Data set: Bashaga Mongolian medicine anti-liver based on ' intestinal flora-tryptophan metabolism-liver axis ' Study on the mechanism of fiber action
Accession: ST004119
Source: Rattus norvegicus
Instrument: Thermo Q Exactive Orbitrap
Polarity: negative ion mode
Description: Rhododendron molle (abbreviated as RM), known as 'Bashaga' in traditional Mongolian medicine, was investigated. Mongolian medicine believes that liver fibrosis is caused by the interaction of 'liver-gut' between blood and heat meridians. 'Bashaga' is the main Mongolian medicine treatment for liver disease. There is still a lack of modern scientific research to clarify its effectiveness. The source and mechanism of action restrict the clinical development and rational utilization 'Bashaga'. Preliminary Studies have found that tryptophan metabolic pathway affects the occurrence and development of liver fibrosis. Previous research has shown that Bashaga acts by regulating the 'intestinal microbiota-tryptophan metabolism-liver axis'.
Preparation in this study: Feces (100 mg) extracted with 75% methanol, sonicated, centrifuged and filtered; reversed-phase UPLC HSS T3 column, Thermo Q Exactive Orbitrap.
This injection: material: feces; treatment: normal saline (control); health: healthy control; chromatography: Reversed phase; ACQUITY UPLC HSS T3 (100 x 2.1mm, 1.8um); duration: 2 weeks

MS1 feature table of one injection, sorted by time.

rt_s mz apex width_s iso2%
682 146.9649 1.8e7 21 -
682 136.8906 9.3e6 13 -
682 135.8936 3.0e6 17 -
682 419.3533 1.2e6 9 -
682 137.8907 1.2e6 11 -
682 617.5108 1.0e6 9 -
682 525.2889 6.5e5 13 -
682 216.8799 5.8e5 13 -
684 381.1739 7.8e6 9 -
684 116.9197 5.9e6 43 -
684 311.1687 3.9e6 23 4
684 466.1514 1.6e6 6 -
684 117.9178 1.5e6 9 -
684 114.9328 9.5e5 55 -
684 511.3098 7.2e5 11 -
686 100.9323 8.2e6 47 -
686 132.9223 2.3e6 13 -
686 113.9250 2.3e6 17 -
686 165.0183 5.9e5 66 -
688 234.8195 1.4e6 45 -
688 425.3637 7.7e5 15 -
688 236.8167 5.2e5 41 -
694 201.8583 6.5e5 41 -
701 497.2581 9.8e5 11 -
701 459.3481 5.6e5 9 -
709 136.8905 3.1e6 26 -
709 116.9197 3.0e6 21 -
709 162.9128 6.1e5 17 -
712 105.9591 8.2e5 23 -
712 532.9254 7.4e5 15 29
716 316.9210 1.1e6 79 -
718 243.8991 2.8e7 55 38
718 161.9126 5.0e6 28 -
718 231.9431 2.1e6 85 -
718 247.8922 1.5e6 53 -
718 481.2994 8.0e5 19 -
718 244.8965 5.4e5 55 -
720 135.9698 2.7e6 13 -
729 297.2435 1.6e6 8 -
731 141.9227 1.1e6 23 -
737 401.8986 2.3e6 75 -
737 571.8537 1.3e6 66 -
737 656.8314 7.6e5 66 -
739 135.9699 4.9e6 36 4
739 116.9196 4.3e6 11 -
739 105.9591 2.3e6 28 -
739 486.8764 1.7e6 66 -
739 182.9185 5.2e5 11 -
741 149.9934 6.8e6 40 -
741 132.9223 1.7e6 11 -
744 453.3950 7.0e5 17 5
750 293.1793 8.4e5 17 -
763 116.9196 4.5e6 21 -
763 484.8338 7.1e5 28 -
765 145.9226 1.3e6 34 -
765 236.8167 6.3e5 21 -
765 399.8561 5.9e5 32 -
767 117.9178 1.1e6 13 -
